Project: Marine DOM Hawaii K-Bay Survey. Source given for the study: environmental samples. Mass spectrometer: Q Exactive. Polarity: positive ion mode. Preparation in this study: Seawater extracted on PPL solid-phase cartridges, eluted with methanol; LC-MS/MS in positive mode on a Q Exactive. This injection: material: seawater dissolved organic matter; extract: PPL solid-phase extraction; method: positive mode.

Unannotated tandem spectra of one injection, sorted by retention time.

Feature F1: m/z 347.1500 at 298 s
# abundant [above 40% of base peak]
347.148
# less abundant [10-40%]
116.071,157.101,159.117,171.118,183.117,255.138,283.132,301.143,302.141,329.138,329.178,330.136
# low abundance [below 10%]
95.049,107.086,119.086,145.101,169.101,213.128,227.107,241.122,330.171

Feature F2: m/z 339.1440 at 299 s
# abundant [above 40% of base peak]
145.101,159.117,173.096,187.112,215.106,229.123,231.137,247.133,259.133,275.128,277.143,293.138,303.122,303.158,305.138,321.134,322.131,322.164,323.149,339.142
# less abundant [10-40%]
233.116,257.117

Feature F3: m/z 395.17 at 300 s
# abundant [above 40% of base peak]
173.096,229.123,313.143,315.121,315.159,331.154,333.133,343.155,359.149,360.147,361.127,361.165,377.162,378.157,379.138,379.177,395.169
# less abundant [10-40%]
119.086,241.123,243.138,271.133,287.127

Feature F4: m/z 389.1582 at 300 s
# abundant [above 40% of base peak]
389.158
# less abundant [10-40%]
109.065,349.126,355.137,371.150,372.142
# low abundance [below 10%]
95.049,97.065,107.086,119.086,123.080,135.081,137.096,145.101,149.096,291.123,309.132,337.128,343.155,344.154,349.165,372.183

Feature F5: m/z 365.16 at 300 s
# abundant [above 40% of base peak]
301.143,347.150,365.159
# less abundant [10-40%]
173.096,187.112,229.123,241.122,255.138,257.153,259.133,273.148,283.132,285.148,302.143,303.158,319.155,329.138,331.154,343.112,348.146,349.130,349.164

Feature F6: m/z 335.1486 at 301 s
# abundant [above 40% of base peak]
335.148
# less abundant [10-40%]
145.102,157.101,159.117,164.070,171.117,183.117,187.112,197.133,215.107,225.128,229.123,243.137,271.133,273.148,289.144,290.141,299.127,317.139,318.136,318.172,319.158

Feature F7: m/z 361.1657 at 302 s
# abundant [above 40% of base peak]
361.164
# less abundant [10-40%]
315.159,316.158,343.156,344.152
# low abundance [below 10%]
93.070,95.049,95.086,143.086,157.101,171.117,183.117,199.112,211.112,227.107,269.154,297.148,309.133,315.122,321.132,325.112,343.119

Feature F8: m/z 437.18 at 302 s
# abundant [above 40% of base peak]
89.060,403.131,403.177,437.182
# less abundant [10-40%]
133.086,199.112,267.138,311.127,313.143,329.137,339.161,355.154,357.132,357.172,373.167,375.140,385.123,385.169,401.161,419.176,420.168,421.150

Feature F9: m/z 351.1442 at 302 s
# abundant [above 40% of base peak]
351.142
# less abundant [10-40%]
157.101,171.117,199.112,213.128,227.107,241.123,243.138,259.133,271.132,287.128,287.164,289.143,305.138,315.122,315.159,317.139,333.133,333.170,334.131,334.168,335.149

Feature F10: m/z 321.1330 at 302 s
# abundant [above 40% of base peak]
321.132
# less abundant [10-40%]
119.086,145.101,157.101,159.117,171.117,173.096,187.112,201.128,215.107,229.122,243.138,257.117,257.153,259.132,275.128,277.155,285.148,303.123,303.160,304.120,304.157

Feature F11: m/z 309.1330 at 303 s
# abundant [above 40% of base peak]
217.123,245.116,291.123,292.120,293.140,309.132
# less abundant [10-40%]
107.085,109.065,133.102,157.102,159.117,175.111,189.092,199.111,203.107,236.129,263.128,264.124,273.110,275.128,291.159,292.156

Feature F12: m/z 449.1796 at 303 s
# abundant [above 40% of base peak]
449.184
# less abundant [10-40%]
89.060,109.065,145.101,149.096,159.080,169.101,171.117,211.112,279.138,369.134,385.165,386.164,387.143,403.176,413.160,415.137,431.129,431.172,432.167,433.144,447.348

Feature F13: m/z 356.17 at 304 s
# abundant [above 40% of base peak]
275.127,293.138,303.122,321.133,339.144
# less abundant [10-40%]
93.070,95.049,109.065,145.101,149.096,157.101,201.127,203.107,205.122,215.107,229.122,233.117,247.132,257.117,261.112,303.158,321.170

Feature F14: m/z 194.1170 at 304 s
# abundant [above 40% of base peak]
135.044,194.118
# low abundance [below 10%]
93.070,107.049,107.085,109.065,121.065,121.101,131.086,135.081,135.117,136.048,137.060,149.060,149.096,153.091,176.107,177.091

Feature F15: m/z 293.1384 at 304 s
# abundant [above 40% of base peak]
293.138
# less abundant [10-40%]
105.070,131.085,145.102,157.101,159.081,159.117,161.096,173.096,173.132,183.117,187.112,201.127,215.107,229.123,230.119,233.117,247.134,248.129,275.132,276.124,276.160

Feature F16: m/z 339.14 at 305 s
# abundant [above 40% of base peak]
187.111,217.123,231.138,259.133,275.128,277.143,303.122,305.138,321.134,322.132,323.112,323.149,339.142
# less abundant [10-40%]
119.086,171.117,175.112,191.106,215.107,229.122,257.117,287.128,303.158

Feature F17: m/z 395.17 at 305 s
# abundant [above 40% of base peak]
89.060,313.143,315.122,315.159,331.155,333.133,343.155,359.150,361.128,361.166,377.161,379.139,379.177,395.168
# less abundant [10-40%]
229.121,243.138,271.133,285.148,287.128,297.148,333.170,378.159

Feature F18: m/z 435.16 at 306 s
# abundant [above 40% of base peak]
435.160
# less abundant [10-40%]
87.044,89.060,105.070,109.065,145.101,147.080,149.023,161.096,309.148,355.155,371.149,372.150,373.167,383.150,389.161,399.142,401.161,417.147,418.144,418.194,419.175

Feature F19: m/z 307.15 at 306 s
# abundant [above 40% of base peak]
307.154
# less abundant [10-40%]
119.086,124.076,133.101,145.102,159.117,171.117,172.134,173.097,187.111,201.091,201.127,215.107,229.122,243.101,243.139,261.147,262.145,271.132,289.109,289.144,290.140

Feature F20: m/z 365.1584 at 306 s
# abundant [above 40% of base peak]
301.144,343.112,347.151,348.145,365.160
# less abundant [10-40%]
157.101,166.123,171.117,199.112,213.127,229.122,241.122,259.133,273.149,283.134,285.149,303.160,319.156,329.139,331.155,349.128,349.167

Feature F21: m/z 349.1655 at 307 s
# abundant [above 40% of base peak]
331.154,349.164
# less abundant [10-40%]
107.085,145.101,157.101,159.117,161.096,171.117,183.117,199.112,225.128,229.123,239.143,243.138,267.138,285.148,286.147,303.122,303.159,313.143,331.117,332.151

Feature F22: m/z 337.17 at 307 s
# abundant [above 40% of base peak]
145.101,159.117,199.112,203.107,213.128,217.122,229.123,231.138,245.117,255.138,273.113,273.147,275.128,301.144,303.123,303.159,315.116,319.117,319.154,320.151,321.134,321.170

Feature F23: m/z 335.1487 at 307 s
# abundant [above 40% of base peak]
335.148
# less abundant [10-40%]
145.101,157.102,159.080,171.117,173.096,185.133,187.111,211.112,215.106,225.128,229.122,243.138,257.115,271.133,273.149,289.144,299.128,317.139,318.136,318.172,319.155

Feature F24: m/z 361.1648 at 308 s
# abundant [above 40% of base peak]
361.164
# less abundant [10-40%]
109.065,297.148,315.158,325.111,343.155,344.152
# low abundance [below 10%]
83.049,107.086,119.086,145.101,157.102,171.117,183.117,195.117,241.123,255.139,269.153,315.122,316.157,321.130,343.118

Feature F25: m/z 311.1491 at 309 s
# abundant [above 40% of base peak]
109.065,119.086,133.101,145.101,159.117,161.097,187.112,205.122,229.122,231.138,233.117,247.132,249.112,275.128,277.107,277.143,293.138,294.136,295.117,295.153,311.145
# less abundant [10-40%]
177.091

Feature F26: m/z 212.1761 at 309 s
# abundant [above 40% of base peak]
170.154,212.176
# less abundant [10-40%]
152.143,171.158
# low abundance [below 10%]
107.086,129.048,145.043,153.147,195.102,195.131

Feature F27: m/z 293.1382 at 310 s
# abundant [above 40% of base peak]
293.138
# less abundant [10-40%]
105.070,119.086,138.092,145.102,147.117,157.101,159.117,161.096,173.096,175.112,187.112,201.127,205.122,215.107,229.122,230.118,247.132,248.129,275.131,276.124,276.161

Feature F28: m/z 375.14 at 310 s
# abundant [above 40% of base peak]
375.142
# less abundant [10-40%]
357.132,358.167
# low abundance [below 10%]
83.049,97.065,109.065,119.086,121.101,131.085,135.080,145.101,157.101,159.081,161.096,177.091,255.138,311.163,329.139,330.174,335.148,357.171,358.125

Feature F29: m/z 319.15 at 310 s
# abundant [above 40% of base peak]
109.065,131.086,133.101,145.101,157.102,171.117,173.096,185.133,227.143,255.138,273.150,274.146,287.101,301.115,301.151,302.143
# less abundant [10-40%]
81.070,105.070,107.086,121.102,147.081,213.128

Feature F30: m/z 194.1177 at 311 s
# abundant [above 40% of base peak]
135.044,194.118
# low abundance [below 10%]
93.070,107.049,107.086,109.065,121.101,135.080,135.117,136.047,137.060,149.060,149.096,153.091,176.107,177.091

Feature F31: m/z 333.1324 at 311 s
# abundant [above 40% of base peak]
333.132
# less abundant [10-40%]
157.101,227.107,269.117,269.151,287.132,287.165,315.123,315.159,316.157
# low abundance [below 10%]
107.086,123.081,131.086,159.117,171.118,183.117,185.097,199.112,227.144,288.126,288.162,316.122

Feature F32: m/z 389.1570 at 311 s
# abundant [above 40% of base peak]
389.158
# less abundant [10-40%]
355.139,371.149,372.141
# low abundance [below 10%]
83.049,95.086,135.080,145.101,159.117,161.096,163.075,173.097,175.112,177.091,191.107,199.111,245.118,309.134,325.143,343.155,349.126,372.184

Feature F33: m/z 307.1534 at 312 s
# abundant [above 40% of base peak]
307.154
# less abundant [10-40%]
119.086,145.101,159.117,161.096,171.117,173.096,183.117,187.112,201.091,201.127,215.107,215.143,229.123,243.101,243.138,261.146,262.145,271.132,289.109,289.144,290.140

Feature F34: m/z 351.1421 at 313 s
# abundant [above 40% of base peak]
351.142
# less abundant [10-40%]
157.101,199.112,213.128,227.143,241.122,243.139,245.116,259.133,269.119,271.133,287.127,287.163,289.143,305.138,315.158,317.138,333.133,333.169,334.131,334.167,335.149

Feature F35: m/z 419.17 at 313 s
# abundant [above 40% of base peak]
419.169
# less abundant [10-40%]
109.065,355.154,401.160,402.154
# low abundance [below 10%]
93.070,119.086,123.080,125.060,135.080,137.060,157.101,159.117,161.096,183.117,187.112,197.132,267.137,357.169,373.166,379.138,383.149

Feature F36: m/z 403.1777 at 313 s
# abundant [above 40% of base peak]
403.175
# less abundant [10-40%]
305.138,323.150,351.144,363.142,369.156,385.165,386.159
# low abundance [below 10%]
83.049,93.070,95.049,95.086,119.086,123.080,145.101,147.081,161.096,199.111,211.112,215.107,333.132,385.125

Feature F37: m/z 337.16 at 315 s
# abundant [above 40% of base peak]
315.116,319.155,337.164
# less abundant [10-40%]
133.101,157.102,171.117,213.128,215.108,227.106,231.138,255.138,257.153,273.149,275.129,291.160,301.143,303.122,303.159,319.117,320.153,321.134,321.170

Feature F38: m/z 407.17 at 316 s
# abundant [above 40% of base peak]
407.169
# less abundant [10-40%]
87.044,119.086,283.132,301.143,325.143,327.122,327.160,343.155,344.154,345.139,345.170,355.155,361.166,371.147,372.147,373.128,373.166,389.159,390.157,391.132,391.176

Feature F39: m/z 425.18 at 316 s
# abundant [above 40% of base peak]
299.127,299.164,317.138,327.159,345.134,345.168,363.142,363.183,373.126,373.167,391.138,391.177,409.143
# less abundant [10-40%]
109.065,187.112,257.117,271.132,301.144,327.123,355.155,390.162,409.189

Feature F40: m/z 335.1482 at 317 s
# abundant [above 40% of base peak]
335.148
# less abundant [10-40%]
119.086,157.101,171.117,173.096,187.111,197.133,215.107,215.143,225.128,229.122,243.138,271.133,271.169,273.148,275.126,289.144,317.139,317.174,318.142,318.173,319.155

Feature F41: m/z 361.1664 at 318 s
# abundant [above 40% of base peak]
361.165
# less abundant [10-40%]
297.148,315.160,343.157
# low abundance [below 10%]
83.049,95.086,105.070,107.086,109.101,119.086,157.101,159.081,169.101,187.112,227.107,269.154,316.159,321.131,321.167,343.120,344.153,344.188

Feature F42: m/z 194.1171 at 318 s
# abundant [above 40% of base peak]
135.044,194.118
# low abundance [below 10%]
79.054,91.054,93.070,107.049,107.086,109.065,111.044,121.065,121.101,131.086,135.080,135.117,136.048,139.075,149.060,149.096,153.091,177.055,177.091,177.127

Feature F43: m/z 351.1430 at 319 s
# abundant [above 40% of base peak]
333.133,335.149,351.142
# less abundant [10-40%]
157.101,171.117,199.112,213.127,227.143,241.122,243.139,245.117,271.133,287.127,287.164,289.143,305.137,315.121,315.158,317.138,333.170,334.132,334.168

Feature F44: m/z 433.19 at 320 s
# abundant [above 40% of base peak]
433.193
# less abundant [10-40%]
83.049,99.044,107.086,119.086,121.101,131.085,133.102,137.097,139.075,145.101,147.080,149.096,151.075,169.101,191.106,279.137,369.170,387.181,388.178,415.178,416.175

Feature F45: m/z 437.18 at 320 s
# abundant [above 40% of base peak]
145.101,311.163,357.172,375.140,403.137,403.184,419.173,420.169,421.140,437.179
# less abundant [10-40%]
107.086,185.096,227.107,255.139,313.143,327.158,355.154,357.134,373.164,385.169,401.157,421.190

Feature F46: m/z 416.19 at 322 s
# abundant [above 40% of base peak]
83.049,93.070,97.065,109.065,119.086,123.080,157.102,159.080,177.091,201.128,215.107,229.122,299.128,317.139,321.133,335.146,353.173,363.144,375.140,381.155,382.159,399.186

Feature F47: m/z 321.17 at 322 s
# abundant [above 40% of base peak]
321.168
# less abundant [10-40%]
143.085,145.101,157.102,159.117,161.097,171.117,173.097,187.112,213.127,215.107,229.123,231.138,243.138,257.116,257.154,275.129,275.160,285.148,303.123,303.159,304.156

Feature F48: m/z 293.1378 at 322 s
# abundant [above 40% of base peak]
293.137
# less abundant [10-40%]
107.085,109.065,119.086,121.101,133.101,145.101,159.117,161.096,173.097,175.113,187.112,201.127,205.123,229.122,231.138,247.132,248.129,257.118,275.129,276.125,276.160

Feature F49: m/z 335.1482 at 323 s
# abundant [above 40% of base peak]
335.147
# less abundant [10-40%]
107.086,119.086,145.101,159.117,171.117,183.117,187.112,201.128,215.106,229.123,243.138,253.124,271.133,289.143,299.127,299.164,317.138,317.176,318.142,318.172,319.154

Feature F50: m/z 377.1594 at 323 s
# abundant [above 40% of base peak]
377.158
# less abundant [10-40%]
313.143,331.155,359.149,360.141,360.188
# low abundance [below 10%]
109.065,133.101,145.101,187.113,197.133,199.112,267.138,269.154,285.149,295.133,297.148,299.128,315.159,341.139,343.154,361.168

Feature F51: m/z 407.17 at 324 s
# abundant [above 40% of base peak]
407.168
# less abundant [10-40%]
107.086,119.086,171.117,225.128,283.132,297.148,315.158,325.142,327.158,343.155,344.153,345.133,345.170,361.166,371.147,373.123,373.167,389.158,390.156,391.131,391.184

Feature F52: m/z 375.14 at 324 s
# abundant [above 40% of base peak]
375.141
# less abundant [10-40%]
357.133,357.173,358.171
# low abundance [below 10%]
93.070,107.086,131.086,145.101,157.101,159.081,171.117,173.096,187.112,194.081,195.117,269.153,311.127,311.164,329.138,329.175,335.147,358.132

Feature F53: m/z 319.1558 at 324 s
# abundant [above 40% of base peak]
319.154
# less abundant [10-40%]
95.086,105.070,107.086,119.085,131.086,143.085,145.102,157.101,171.117,173.096,185.133,187.112,199.112,213.127,227.144,255.139,259.134,273.149,301.112,301.144,302.141

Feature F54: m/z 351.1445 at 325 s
# abundant [above 40% of base peak]
317.139,335.149,351.142
# less abundant [10-40%]
133.101,145.101,157.101,159.117,187.112,241.123,243.138,259.133,271.133,287.128,287.164,289.143,305.138,315.122,315.158,333.132,333.170,334.137,334.169

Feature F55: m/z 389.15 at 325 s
# abundant [above 40% of base peak]
81.070,93.070,95.049,109.065,112.112,123.081,143.086,145.101,157.102,325.144,343.155,344.154,349.125,371.147,371.279,372.148
# less abundant [10-40%]
97.065,105.070,107.086,159.117,183.117,283.133

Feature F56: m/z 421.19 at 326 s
# abundant [above 40% of base peak]
421.191
# less abundant [10-40%]
89.060,107.086,109.065,135.081,199.112,211.112,267.138,297.148,339.160,341.140,341.176,357.170,359.148,369.170,385.169,386.162,387.141,403.136,403.179,404.175,405.149

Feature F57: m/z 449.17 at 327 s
# abundant [above 40% of base peak]
83.049,105.070,107.086,109.065,119.086,135.080,145.101,157.101,161.096,171.117,203.107,211.112,213.127,225.128,281.154,369.168,385.165,387.180,415.176,431.169,432.169,447.348

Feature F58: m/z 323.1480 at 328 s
# abundant [above 40% of base peak]
115.075,323.147
# less abundant [10-40%]
133.102,159.117,161.096,171.117,173.096,199.112,213.128,217.122,231.138,241.123,245.117,259.133,277.143,278.140,287.127,289.143,305.138,306.135,306.172,307.154

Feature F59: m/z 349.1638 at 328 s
# abundant [above 40% of base peak]
349.164
# less abundant [10-40%]
107.086,145.101,171.117,215.107,225.128,229.123,239.143,243.138,257.154,267.138,285.148,287.128,287.163,303.159,304.156,313.143,331.154,332.152,332.187,333.133,333.170

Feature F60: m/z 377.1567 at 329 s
# abundant [above 40% of base peak]
377.158
# less abundant [10-40%]
271.133,313.143,315.158,331.154,359.149,360.146
# low abundance [below 10%]
109.065,157.101,161.096,171.117,183.117,187.112,215.107,243.139,267.137,269.153,285.148,295.133,341.139,360.184,361.168
